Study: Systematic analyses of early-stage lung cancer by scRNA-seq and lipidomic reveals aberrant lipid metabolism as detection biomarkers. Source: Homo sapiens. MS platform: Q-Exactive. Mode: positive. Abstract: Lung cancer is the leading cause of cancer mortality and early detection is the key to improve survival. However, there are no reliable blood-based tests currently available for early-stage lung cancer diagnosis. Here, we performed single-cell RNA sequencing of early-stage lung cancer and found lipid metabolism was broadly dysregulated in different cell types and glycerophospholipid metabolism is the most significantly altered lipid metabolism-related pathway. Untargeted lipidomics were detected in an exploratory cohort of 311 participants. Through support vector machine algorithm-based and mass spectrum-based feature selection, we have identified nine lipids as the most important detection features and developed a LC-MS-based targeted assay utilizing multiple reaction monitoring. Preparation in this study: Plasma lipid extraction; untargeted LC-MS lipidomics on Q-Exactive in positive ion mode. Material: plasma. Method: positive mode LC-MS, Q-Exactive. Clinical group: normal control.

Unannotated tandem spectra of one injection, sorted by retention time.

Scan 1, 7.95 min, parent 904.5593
(86.0971;205) | (91.9290;21) | (125.0002;86) | (184.0738;999) | (185.0775;50) | (227.2010;52) | (904.5651;131)

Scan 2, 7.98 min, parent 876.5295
(86.0972;196) | (104.1075;20) | (125.0002;94) | (184.0737;999) | (185.0773;29) | (227.2007;21) | (876.5286;132)

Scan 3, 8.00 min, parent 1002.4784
(86.0972;245) | (91.9311;32) | (104.1075;26) | (125.0001;135) | (132.9451;22) | (184.0736;999) | (185.0765;27) | (527.5853;21) | (672.7275;21) | (912.2106;21) |
(924.6936;20) | (1002.4789;259)

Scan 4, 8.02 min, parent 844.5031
(59.0612;45) | (60.0816;32) | (71.0736;25) | (86.0972;225) | (91.9307;34) | (125.0001;173) | (184.0738;999) | (185.0769;38) | (227.2010;43) | (237.2587;27) |
(415.2534;27) | (548.2853;25) | (699.2885;25) | (844.4984;138)

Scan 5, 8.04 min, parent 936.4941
(86.0972;236) | (89.0603;23) | (91.9306;171) | (125.0003;99) | (184.0738;999) | (185.0774;37) | (412.4963;21) | (778.6403;22) | (900.5112;23) | (936.4883;200)

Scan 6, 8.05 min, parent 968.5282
(86.0973;190) | (91.9279;37) | (91.9342;41) | (125.0002;134) | (184.0737;999) | (185.0772;52) | (968.5280;130)

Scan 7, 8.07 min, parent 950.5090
(86.0972;258) | (125.0004;150) | (139.0150;22) | (184.0737;999) | (185.0769;59) | (198.0901;27) | (227.2020;27) | (914.5251;27) | (950.5086;213)

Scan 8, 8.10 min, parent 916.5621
(86.0972;200) | (91.9286;102) | (104.1083;23) | (125.0003;122) | (184.0738;999) | (466.3410;21) | (489.7021;22) | (680.5416;22) | (781.2876;20) | (842.6068;23) |
(848.5554;40) | (852.1353;24) | (880.5825;30) | (902.9577;22)

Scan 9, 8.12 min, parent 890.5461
(86.0973;181) | (89.0604;47) | (91.9270;39) | (91.9334;126) | (125.0001;48) | (148.0878;21) | (184.0736;999) | (227.2004;82) | (599.9835;26) | (704.9564;25)

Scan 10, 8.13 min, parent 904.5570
(86.0971;195) | (89.0607;31) | (125.0005;102) | (184.0737;999) | (185.0779;27) | (227.2007;30) | (621.6317;21) | (904.5436;87)

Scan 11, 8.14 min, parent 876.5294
(86.0972;201) | (91.9288;28) | (125.0004;118) | (184.0738;999) | (185.0771;32) | (227.2014;30) | (876.5275;111)

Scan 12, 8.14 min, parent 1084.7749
(86.0973;56) | (89.0604;40) | (91.9328;63) | (111.0448;50) | (125.0005;41) | (184.0741;282) | (199.1695;199) | (227.2008;999) | (228.2033;54) | (255.2323;841) |
(256.2349;41) | (283.2643;192) | (375.0153;39) | (1084.7721;647)

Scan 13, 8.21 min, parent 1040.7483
(86.0972;47) | (89.0602;38) | (91.9312;52) | (95.0862;21) | (99.0447;39) | (184.0738;238) | (227.2008;999) | (228.2035;100) | (255.2051;22) | (255.2322;908) |
(256.2352;105) | (1040.7450;375)

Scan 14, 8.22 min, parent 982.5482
(86.0971;205) | (91.9313;23) | (125.0004;136) | (184.0738;999) | (185.0770;42) | (982.5573;119)

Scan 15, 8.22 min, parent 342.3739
(57.0707;39) | (58.0660;151) | (59.0613;39) | (62.0609;20) | (91.9302;68) | (283.2637;66) | (301.1416;999) | (302.1457;173) | (342.3737;362)

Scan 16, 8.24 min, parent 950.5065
(86.0972;254) | (91.9287;56) | (91.9340;26) | (125.0001;126) | (184.0737;999) | (185.0767;29) | (198.0887;55) | (950.5082;213)

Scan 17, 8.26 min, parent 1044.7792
(85.1022;32) | (86.0974;55) | (89.0609;44) | (91.9326;43) | (95.0864;41) | (184.0739;182) | (227.1800;22) | (227.2008;999) | (228.2043;96) | (255.2322;978) |
(256.2358;94) | (1044.7781;472)

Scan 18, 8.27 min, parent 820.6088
(59.0611;27) | (86.0972;158) | (91.9288;48) | (91.9339;36) | (125.0005;109) | (170.0172;22) | (184.0737;999) | (543.9671;21) | (655.0855;25) | (697.8895;26) |
(756.5490;49) | (788.5699;38) | (800.0482;30) | (814.9708;26)

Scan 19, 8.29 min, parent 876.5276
(73.0293;33) | (86.0973;153) | (91.9339;54) | (125.0000;126) | (133.0870;21) | (184.0738;999) | (227.2007;75) | (288.7603;20) | (646.9233;23) | (876.5271;93)

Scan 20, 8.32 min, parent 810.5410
(59.0612;21) | (60.0816;33) | (86.0972;169) | (91.9309;103) | (125.0002;99) | (184.0739;999) | (810.5403;69)

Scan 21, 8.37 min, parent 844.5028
(60.0817;34) | (86.0972;230) | (91.9261;35) | (91.9324;198) | (104.1076;22) | (113.0614;20) | (125.0004;93) | (184.0738;999) | (350.7071;25) | (844.4945;112)

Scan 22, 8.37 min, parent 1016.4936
(86.0972;335) | (91.9310;173) | (104.1077;34) | (125.0002;106) | (184.0738;999) | (198.0894;88) | (227.2015;35) | (526.1625;23) | (550.1705;28) | (705.4323;26) |
(822.5783;26) | (957.5140;29) | (1016.4868;282)

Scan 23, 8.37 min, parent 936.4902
(71.0736;28) | (73.0292;34) | (86.0971;246) | (91.9287;161) | (91.9350;50) | (125.0002;101) | (184.0738;999) | (245.0582;28) | (253.1895;29) | (413.0665;27) |
(712.6283;30) | (894.4531;31) | (936.4813;167)

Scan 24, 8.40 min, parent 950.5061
(86.0972;279) | (91.9301;39) | (125.0002;118) | (184.0738;999) | (185.0772;50) | (198.0898;39) | (950.5090;230)

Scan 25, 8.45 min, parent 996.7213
(71.0863;24) | (86.0973;220) | (91.9310;100) | (95.0862;25) | (125.0003;131) | (184.0738;878) | (185.0776;26) | (227.2009;982) | (227.2237;25) | (228.2043;75) |
(255.2323;999) | (256.2356;99) | (665.4758;24) | (996.7188;339)

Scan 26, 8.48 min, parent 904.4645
(71.0737;39) | (86.0973;322) | (91.9326;58) | (125.0003;106) | (146.9821;203) | (184.0738;999) | (185.0775;61) | (611.4664;169) | (612.4677;87) | (845.3846;60)

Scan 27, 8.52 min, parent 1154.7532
(86.0971;32) | (91.9308;49) | (107.0499;28) | (163.1118;38) | (184.0737;109) | (188.0832;38) | (203.1071;177) | (217.1590;24) | (219.1750;44) | (259.1695;999) |
(260.1732;87) | (415.1763;22) | (1007.5749;22)

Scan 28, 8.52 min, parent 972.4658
(71.0738;22) | (86.0972;224) | (91.9327;23) | (104.1075;20) | (125.0003;122) | (184.0738;999) | (185.0776;51) | (936.4928;29) | (972.4648;146)

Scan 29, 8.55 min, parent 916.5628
(86.0972;188) | (91.9296;42) | (125.0002;108) | (184.0738;999) | (185.0771;28) | (848.5541;42) | (880.5732;41) | (916.5707;66)

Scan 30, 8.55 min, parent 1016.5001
(71.0738;34) | (86.0972;279) | (125.0003;145) | (184.0738;999) | (185.0777;72) | (198.0893;48) | (203.1071;34) | (259.1693;165) | (260.1723;43) | (725.5352;69) |
(980.5514;55) | (1016.4973;253)

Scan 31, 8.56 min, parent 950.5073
(86.0971;265) | (91.9291;60) | (125.0003;131) | (184.0738;999) | (185.0772;65) | (198.0892;38) | (914.5276;32) | (950.5063;203)

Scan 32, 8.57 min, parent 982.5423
(86.0972;218) | (125.0002;128) | (184.0738;999) | (185.0773;58) | (198.0893;27) | (259.1697;25) | (946.5319;27) | (982.5469;126)

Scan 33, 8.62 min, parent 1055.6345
(86.0971;236) | (91.9269;35) | (91.9321;172) | (125.0004;86) | (184.0736;999) | (227.2014;80) | (412.3825;44)

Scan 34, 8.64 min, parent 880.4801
(86.0971;190) | (125.0004;109) | (184.0737;999) | (185.0765;21) | (880.4783;115)

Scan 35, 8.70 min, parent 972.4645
(86.0971;249) | (91.9283;35) | (91.9339;28) | (104.1078;26) | (125.0002;111) | (184.0737;999) | (185.0763;36) | (227.2016;30) | (954.5214;23) | (972.4600;117)

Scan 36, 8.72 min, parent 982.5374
(86.0971;238) | (91.9323;90) | (125.0002;117) | (184.0737;999) | (185.0767;43) | (227.2008;32) | (982.5367;130)

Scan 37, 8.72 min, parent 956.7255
(71.0863;29) | (85.1018;26) | (86.0973;174) | (91.9296;170) | (95.0860;25) | (125.0002;60) | (184.0738;631) | (185.0774;33) | (227.2008;993) | (228.2042;77) |
(255.2051;26) | (255.2321;999) | (256.2350;139) | (956.7238;371)

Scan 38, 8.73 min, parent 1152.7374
(91.9304;21) | (163.0392;417) | (163.1119;24) | (184.0742;65) | (188.0840;31) | (203.1070;167) | (219.1019;632) | (219.1741;133) | (220.1051;29) | (259.1695;999) |
(260.1736;95) | (967.5066;51) | (1152.7336;177)

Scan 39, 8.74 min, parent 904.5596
(86.0972;167) | (91.9306;97) | (125.0001;110) | (184.0738;999) | (185.0777;21)

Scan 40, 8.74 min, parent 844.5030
(86.0972;234) | (91.9277;35) | (91.9336;45) | (125.0003;104) | (184.0738;999) | (185.0773;29) | (227.2013;30) | (455.3169;22) | (478.4692;26) | (662.2784;23) |
(844.5007;212)

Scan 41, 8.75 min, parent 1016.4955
(86.0972;280) | (91.9308;124) | (125.0002;154) | (184.0737;999) | (185.0772;85) | (198.0894;73) | (259.1695;27) | (1016.4937;280)

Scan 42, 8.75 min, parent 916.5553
(86.0972;194) | (91.9289;115) | (91.9352;29) | (104.1071;20) | (125.0002;96) | (184.0738;999) | (185.0768;26) | (469.3286;58) | (470.3314;24) | (916.5475;58)

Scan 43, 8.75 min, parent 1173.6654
(184.0740;103) | (348.2274;23) | (510.6822;27) | (787.5777;26) | (849.0121;30) | (1173.6633;999)

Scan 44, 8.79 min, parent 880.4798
(86.0971;193) | (91.9315;61) | (125.0004;116) | (184.0736;999) | (185.0764;40) | (880.4805;94)

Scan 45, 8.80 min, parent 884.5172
(86.0971;221) | (91.9329;42) | (125.0000;104) | (184.0737;999) | (185.0775;66) | (884.5161;138)

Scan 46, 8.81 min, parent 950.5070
(86.0971;221) | (125.0003;93) | (184.0738;999) | (185.0781;26) | (198.0886;43) | (914.5242;53) | (950.5079;160)

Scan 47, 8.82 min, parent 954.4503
(86.0971;244) | (91.9327;28) | (125.0002;138) | (133.0864;21) | (171.1387;53) | (184.0737;999) | (185.0770;75) | (199.1697;45) | (227.2004;148) | (228.2049;22) |
(255.2311;135) | (256.2344;26) | (954.4557;147)

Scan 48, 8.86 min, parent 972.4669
(86.0972;220) | (91.9312;72) | (125.0001;137) | (184.0737;999) | (185.0770;31) | (227.2015;29) | (972.4638;123)

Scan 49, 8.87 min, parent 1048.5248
(86.0971;210) | (91.9292;70) | (125.0001;138) | (184.0736;999) | (185.0773;26) | (198.0900;20) | (227.2009;21) | (375.4638;20)

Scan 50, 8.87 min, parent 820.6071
(59.0613;30) | (86.0971;182) | (91.9286;113) | (91.9347;40) | (104.1079;27) | (125.0002;108) | (184.0737;999) | (185.0777;27) | (387.1310;20) | (756.5472;63) |
(788.5843;22)

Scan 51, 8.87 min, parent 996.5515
(86.0972;211) | (91.9309;31) | (125.0003;108) | (184.0738;999) | (185.0776;35) | (311.2960;21)

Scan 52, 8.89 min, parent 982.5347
(86.0971;238) | (91.9303;73) | (125.0002;133) | (184.0737;999) | (185.0771;61) | (946.5382;41) | (982.5361;130)

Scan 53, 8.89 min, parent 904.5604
(86.0971;241) | (91.9292;42) | (125.0004;116) | (184.0737;999) | (904.5693;119)

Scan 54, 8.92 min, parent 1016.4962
(86.0972;240) | (91.9287;43) | (125.0003;130) | (184.0739;999) | (185.0773;51) | (198.0898;82) | (1016.4968;284)

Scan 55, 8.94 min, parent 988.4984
(86.0973;206) | (125.0005;113) | (184.0738;999) | (185.0775;52) | (227.2012;22) | (988.4929;147)

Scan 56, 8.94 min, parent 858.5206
(60.0815;36) | (84.0567;24) | (86.0972;203) | (91.9289;180) | (91.9352;46) | (96.1261;25) | (125.0004;126) | (130.1426;29) | (184.0738;999) | (227.2022;36) |
(527.7924;26) | (628.8022;30) | (846.7472;28) | (858.5112;135)

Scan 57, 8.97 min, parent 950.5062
(86.0971;236) | (91.9313;63) | (125.0001;104) | (184.0737;999) | (185.0773;44) | (198.0892;56) | (914.5214;50) | (950.5054;175)

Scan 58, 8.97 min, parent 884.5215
(86.0972;223) | (91.9321;47) | (125.0001;113) | (184.0737;999) | (185.0773;75) | (884.5141;89)

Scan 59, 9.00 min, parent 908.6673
(71.0864;34) | (73.0292;29) | (86.0971;226) | (89.0604;33) | (125.0002;91) | (171.1386;84) | (184.0737;999) | (185.0767;31) | (199.1703;40) | (227.2010;946) |
(228.2047;43) | (255.2320;946) | (256.2362;108) | (908.6612;148)

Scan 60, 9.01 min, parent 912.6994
(67.0549;33) | (71.0861;33) | (73.0293;27) | (86.0971;97) | (89.0604;29) | (91.9283;108) | (91.9345;41) | (125.0001;26) | (184.0737;380) | (227.2008;999) |
(228.2040;89) | (255.2320;979) | (256.2351;83) | (912.6966;266)

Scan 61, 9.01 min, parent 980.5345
(86.0971;200) | (125.0002;151) | (184.0737;999) | (185.0761;34) | (944.5506;55) | (980.5377;109)

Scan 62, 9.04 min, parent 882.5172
(86.0972;226) | (91.9317;45) | (125.0002;108) | (184.0738;999) | (185.0773;46) | (882.5083;147)

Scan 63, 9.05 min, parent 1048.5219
(86.0971;223) | (91.9300;29) | (98.9848;27) | (125.0002;211) | (184.0738;999) | (185.0774;92) | (1048.5309;207)

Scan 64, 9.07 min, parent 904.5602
(86.0972;160) | (91.9295;67) | (95.0864;21) | (125.0004;104) | (184.0737;999) | (904.5551;81)

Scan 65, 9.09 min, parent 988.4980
(71.0738;21) | (86.0972;199) | (91.9327;28) | (125.0002;131) | (184.0738;999) | (185.0770;43) | (953.5562;84) | (988.4951;185)

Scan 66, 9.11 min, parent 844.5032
(60.0816;32) | (86.0972;170) | (91.9308;40) | (125.0003;108) | (184.0738;999) | (185.0773;29) | (199.1699;40) | (227.2006;89) | (844.4998;93)

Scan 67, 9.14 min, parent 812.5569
(59.0612;22) | (86.0972;192) | (91.9299;71) | (125.0003;89) | (184.0738;999) | (185.0768;26) | (812.5514;102)

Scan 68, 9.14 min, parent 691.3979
(52.0080;22) | (54.0124;25) | (59.0614;50) | (91.9314;217) | (184.0730;27) | (224.0330;28) | (255.2325;56) | (395.0301;43) | (691.3967;999)

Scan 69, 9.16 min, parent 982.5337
(86.0972;243) | (91.9303;57) | (125.0003;120) | (184.0737;999) | (185.0773;61) | (198.0893;33) | (946.5430;34) | (982.5383;127)

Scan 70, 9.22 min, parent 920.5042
(86.0972;195) | (125.0001;135) | (184.0737;999) | (185.0773;21) | (227.2005;31) | (848.5595;29) | (852.4968;20) | (884.5234;26)

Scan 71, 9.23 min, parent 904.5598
(71.0737;24) | (86.0971;211) | (91.9321;30) | (104.1074;26) | (125.0002;123) | (184.0737;999) | (185.0773;31) | (904.5650;144)

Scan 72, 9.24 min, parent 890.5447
(86.0970;156) | (91.9283;31) | (125.0001;132) | (184.0737;999) | (198.0890;44) | (227.2022;23) | (890.5529;83)

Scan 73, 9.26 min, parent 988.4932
(86.0972;208) | (91.9289;38) | (125.0002;116) | (184.0737;999) | (185.0776;58) | (988.4977;152)

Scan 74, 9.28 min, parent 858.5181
(60.0816;48) | (86.0972;233) | (91.9286;31) | (125.0004;102) | (184.0737;999) | (198.0895;124) | (469.3301;21) | (858.5187;161)

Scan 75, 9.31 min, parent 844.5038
(60.0816;31) | (86.0972;144) | (91.9278;29) | (91.9342;29) | (125.0002;69) | (184.0738;999) | (199.1698;34) | (227.2007;100) | (844.5046;111)

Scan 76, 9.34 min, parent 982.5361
(86.0972;224) | (125.0003;115) | (184.0737;999) | (185.0774;42) | (946.5475;38) | (982.5424;97)

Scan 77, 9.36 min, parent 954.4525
(86.0971;263) | (91.9317;123) | (125.0001;135) | (184.0737;999) | (185.0770;58) | (198.0892;33) | (954.4529;260)

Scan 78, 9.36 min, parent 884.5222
(86.0971;223) | (91.9326;112) | (125.0003;100) | (148.8317;22) | (184.0737;999) | (185.0775;40) | (306.8732;26) | (373.2400;23) | (387.6761;23) | (405.3460;24) |
(405.9404;23) | (884.5314;234)

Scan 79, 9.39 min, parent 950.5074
(71.0737;23) | (86.0974;178) | (91.9316;155) | (125.0003;126) | (184.0737;999) | (185.0775;64) | (198.0894;23) | (354.0046;20) | (950.5115;140)

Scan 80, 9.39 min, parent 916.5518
(86.0970;182) | (124.9998;82) | (184.0736;999) | (185.0774;21) | (227.2006;26) | (469.3298;199) | (470.3334;80)

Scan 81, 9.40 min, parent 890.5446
(86.0972;193) | (125.0002;101) | (184.0737;999) | (185.0773;37) | (198.0894;31) | (890.5461;107)

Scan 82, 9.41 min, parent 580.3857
(59.0612;127) | (59.9911;127) | (88.0223;601) | (91.9288;115) | (91.9341;37) | (116.0534;999) | (132.9054;140) | (282.0635;40) | (283.0703;621) | (284.0777;550) |
(349.8615;30) | (562.3729;167) | (563.3700;38) | (580.3832;94)

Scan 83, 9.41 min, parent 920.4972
(86.0972;189) | (125.0001;108) | (184.0737;999) | (185.0773;34) | (198.0897;24) | (884.5264;23)

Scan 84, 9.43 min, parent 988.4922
(86.0972;234) | (125.0004;132) | (184.0737;999) | (185.0774;20) | (227.2009;73) | (988.4990;153)

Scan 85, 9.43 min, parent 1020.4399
(71.0739;20) | (86.0972;272) | (87.1005;27) | (125.0004;116) | (184.0738;999) | (185.0786;33) | (198.0891;45) | (203.1073;26) | (227.1997;23) | (259.1700;204) |
(512.6927;24) | (563.5688;31) | (1020.4426;266)

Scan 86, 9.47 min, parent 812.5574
(60.0817;28) | (86.0972;156) | (125.0003;95) | (184.0737;999) | (185.0772;31) | (812.5583;106)

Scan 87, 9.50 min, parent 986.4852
(86.0972;212) | (91.9321;20) | (125.0002;126) | (184.0738;999) | (185.0778;54) | (986.4942;138)

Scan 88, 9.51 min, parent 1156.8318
(85.1017;32) | (86.0974;43) | (87.0447;34) | (89.0603;32) | (91.9284;185) | (91.9346;77) | (184.0739;174) | (227.2007;999) | (228.2043;54) | (255.2321;995) |
(256.2354;64) | (283.2634;767) | (284.2676;124) | (1156.8347;798)

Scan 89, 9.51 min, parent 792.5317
(59.0612;36) | (60.0816;23) | (86.0971;174) | (125.0003;85) | (184.0737;999) | (185.0780;23) | (227.2013;23) | (756.5446;76) | (792.5272;113)

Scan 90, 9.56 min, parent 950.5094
(86.0972;256) | (91.9315;108) | (125.0003;92) | (184.0738;999) | (185.0772;40) | (198.0904;38) | (950.5124;140)

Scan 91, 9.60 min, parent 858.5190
(60.0817;44) | (71.0738;23) | (86.0972;273) | (125.0002;116) | (139.0158;27) | (184.0737;999) | (185.0774;29) | (198.0892;97) | (858.5197;181)
